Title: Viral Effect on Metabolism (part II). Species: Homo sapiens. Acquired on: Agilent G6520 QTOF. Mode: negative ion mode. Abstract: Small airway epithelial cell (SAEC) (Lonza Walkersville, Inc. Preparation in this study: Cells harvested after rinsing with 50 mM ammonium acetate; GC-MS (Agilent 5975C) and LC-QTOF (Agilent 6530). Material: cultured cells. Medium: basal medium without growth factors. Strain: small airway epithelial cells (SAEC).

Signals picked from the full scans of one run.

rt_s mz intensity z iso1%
1959 344.992 1.3e3 - -
1959 176.983 9.9e2 - -
1961 230.992 2.7e3 - -
1961 250.029 1.0e3 - -
1964 192.070 1.3e3 - -
1965 291.099 1.2e3 - -
1965 312.986 1.1e3 - -
1966 341.029 1.6e3 - -
1966 204.914 1.0e3 - -
1967 255.027 2.0e3 - -
1968 258.919 1.1e3 - -
1970 263.042 2.3e3 - -
1970 269.244 1.1e3 - -
1970 352.856 9.8e2 - -
1971 230.988 3.0e3 - -
1972 292.889 1.1e3 - -
1972 352.036 1.0e3 - -
1973 276.049 1.2e3 - -
1974 135.971 1.3e3 - -
1975 365.262 1.4e3 - -
1975 336.898 1.0e3 - -
1975 269.247 1.0e3 - -
1976 291.102 1.3e3 - -
1977 286.047 1.0e3 - -
1978 312.990 1.1e3 - -
1980 234.048 1.3e3 - -
1980 156.953 1.2e3 - -
1980 183.007 1.0e3 - -
1981 196.997 1.1e3 - -
1982 261.127 9.9e2 - -
1983 447.272 1.2e3 - -
1984 194.985 1.3e3 - -
1985 344.987 1.5e3 - -
1987 307.013 1.6e3 - -
1993 205.055 1.4e3 - -
1993 188.939 1.0e3 - -
1995 334.144 1.1e3 - -
1996 210.925 1.5e3 - -
1997 271.084 2.6e3 - -
1997 174.956 1.6e3 - -
1997 269.043 1.2e3 - -
1998 234.048 1.3e3 - -
1999 248.048 1.9e3 - -
2000 230.990 3.2e3 - -
2001 271.014 1.1e3 - -
2003 365.109 1.5e3 - -
2004 344.990 1.3e3 - -
2005 352.036 1.2e3 - -
2005 407.278 1.2e3 - -
2006 307.014 1.6e3 - -
2007 230.993 2.9e3 - -
2009 156.951 1.3e3 - -
2013 291.099 1.4e3 - -
2013 194.057 1.3e3 - -
2013 183.006 1.1e3 - -
2015 215.036 1.7e3 - -
2016 174.959 1.6e3 - -
2016 307.010 1.5e3 - -
2017 194.938 1.6e3 - -
2018 269.246 1.3e3 - -
2019 194.985 1.1e3 - -
2019 287.099 1.0e3 - -
2023 882.998 1.7e3 - -
2023 969.001 1.4e3 - -
2023 448.261 1.2e3 - -
2023 691.975 1.1e3 - -
2023 347.013 1.1e3 - -
2023 1031.987 1.1e3 - -
2023 1174.222 1.0e3 - -
2023 188.939 1.0e3 - -
2023 339.198 9.8e2 - -
2024 248.051 2.0e3 - -
2024 365.261 1.1e3 - -
2025 352.036 1.1e3 - -
2026 307.009 1.5e3 - -
2026 287.101 1.2e3 - -
2027 271.018 1.2e3 - -
2028 210.927 1.4e3 - -
2028 407.280 1.0e3 - -
2031 220.065 1.6e3 - -
2031 269.248 1.4e3 - -
2032 447.271 1.1e3 - -
2033 194.934 1.2e3 - -
2034 194.984 1.1e3 - -
2037 341.029 1.5e3 - -
2038 237.091 1.2e3 - -
2039 192.070 1.2e3 - -
2040 271.018 1.2e3 - -
2041 341.025 1.5e3 - -
2041 344.987 1.3e3 - -
2041 262.076 1.2e3 - -
2041 156.951 1.2e3 - -
2044 196.996 9.9e2 - -
2045 352.040 1.1e3 - -
2046 318.148 1.0e3 - -
2047 125.008 1.1e3 - -
2047 265.026 9.8e2 - -
2050 194.988 1.1e3 - -
2050 276.046 1.0e3 - -
2051 307.012 1.6e3 - -
2053 248.047 1.6e3 - -
2053 244.985 1.1e3 - -
2054 365.262 9.8e2 - -
2055 334.146 1.2e3 - -
2055 196.993 9.9e2 - -
2056 365.267 1.1e3 - -
2057 210.925 1.2e3 - -
2057 257.044 1.0e3 - -
2058 365.109 1.3e3 - -
2061 271.015 1.3e3 - -
2061 287.099 9.9e2 - -
2065 292.891 1.1e3 - -
2065 605.997 1.1e3 - -
2065 286.047 1.1e3 - -
2066 211.065 1.7e3 - -
2066 276.050 1.0e3 - -
2067 344.985 1.4e3 - -
2067 265.027 1.0e3 - -
2069 248.051 1.8e3 - -
2070 194.986 1.1e3 - -
2071 271.017 1.5e3 - -
2072 326.021 1.1e3 - -
2073 352.856 1.2e3 - -
2073 414.252 1.1e3 - -
2074 407.278 1.1e3 - -
2076 341.028 1.5e3 1 25
2076 156.949 1.0e3 - -
2081 248.054 1.4e3 - -
2082 263.042 2.2e3 - -
2083 344.992 1.2e3 - -
2085 316.062 1.2e3 - -
2085 156.953 1.1e3 - -
2086 344.986 1.3e3 - -
2086 194.939 1.2e3 - -
2086 210.923 1.1e3 - -
2092 277.048 1.3e3 - -
